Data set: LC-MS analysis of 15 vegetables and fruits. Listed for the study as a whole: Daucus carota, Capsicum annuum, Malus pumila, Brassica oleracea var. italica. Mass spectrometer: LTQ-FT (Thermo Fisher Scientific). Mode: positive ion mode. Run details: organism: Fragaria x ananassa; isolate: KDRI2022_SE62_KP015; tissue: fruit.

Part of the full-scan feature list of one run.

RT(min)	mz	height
33.59	935.071	2.6e4
33.74	1156.284	3.4e4
33.91	631.268	7.4e4
33.99	385.160	6.7e4
34.13	547.183	6.6e4
34.25	623.210	5.4e4
34.38	301.055	6.1e4
34.45	287.054	6.5e4
34.45	1027.248	3.5e4
34.45	751.769	2.3e4
34.45	537.131	2.1e4
34.45	198.185	1.7e4
34.53	577.133	4.4e4
34.53	953.099	4.0e4
34.60	641.133	6.3e4
34.60	953.083	4.2e4
34.60	393.154	3.5e4
34.60	468.183	3.0e4
34.60	375.143	2.7e4
34.60	259.165	2.6e4
34.60	970.108	2.5e4
34.60	467.119	2.2e4
34.60	453.140	2.2e4
34.68	572.235	2.3e4
34.74	404.064	2.4e4
34.81	733.160	5.4e4
34.81	607.201	5.2e4
34.81	1157.284	4.6e4
34.81	578.138	2.8e4
34.81	969.077	2.0e4
34.89	331.102	6.3e4
34.89	438.211	3.7e4
34.89	346.148	2.2e4
34.95	236.128	5.2e4
34.95	333.082	4.0e4
34.95	145.049	2.1e4
35.02	482.128	6.6e4
35.02	447.055	5.0e4
35.02	466.155	4.7e4
35.02	588.223	2.9e4
35.10	644.236	6.7e4
35.10	635.088	5.8e4
35.10	483.076	4.8e4
35.10	831.240	4.1e4
35.10	1135.320	3.6e4
35.10	617.075	2.7e4
35.10	1117.317	2.2e4
35.10	670.705	2.0e4
35.10	236.092	1.3e4
35.17	388.105	8.0e4
35.17	1041.233	3.8e4
35.17	415.063	3.1e4
35.17	1124.121	2.9e4
35.17	1011.274	2.7e4
35.17	852.238	2.0e4
35.17	224.056	1.1e4
35.23	399.089	4.1e4
35.23	959.671	2.3e4
35.31	318.118	5.6e4
35.31	935.069	2.5e4
35.40	565.154	5.8e4
35.40	367.196	3.3e4
35.58	591.135	5.4e4
35.58	970.114	2.3e4
35.58	357.117	2.1e4
35.58	749.436	1.3e4
35.66	291.086	4.5e4
35.66	324.207	3.3e4
35.66	249.206	2.4e4
35.74	597.180	5.2e4
35.81	359.133	7.4e4
35.81	969.091	2.7e4
35.88	682.156	6.9e4
36.11	433.235	7.0e4
36.11	432.955	6.4e4
36.18	839.166	8.2e4
36.18	432.884	6.0e4
36.24	845.081	5.9e4
36.24	432.991	4.4e4
36.64	807.126	6.9e4
36.64	777.164	5.3e4
36.64	420.149	5.1e4
36.64	504.170	3.7e4
36.69	466.155	7.4e4
36.69	467.120	3.8e4
36.75	705.179	7.9e4
36.75	312.165	7.2e4
36.75	971.108	3.0e4
36.75	377.042	2.6e4
36.75	377.015	1.5e4
36.80	463.123	7.2e4
36.80	420.187	3.6e4
36.86	577.133	7.2e4
36.86	270.079	6.0e4
36.86	563.156	4.2e4
36.86	300.107	3.4e4
36.94	273.074	1.3e4
37.02	538.285	6.8e4
37.02	1157.287	6.1e4
37.09	977.256	5.6e4
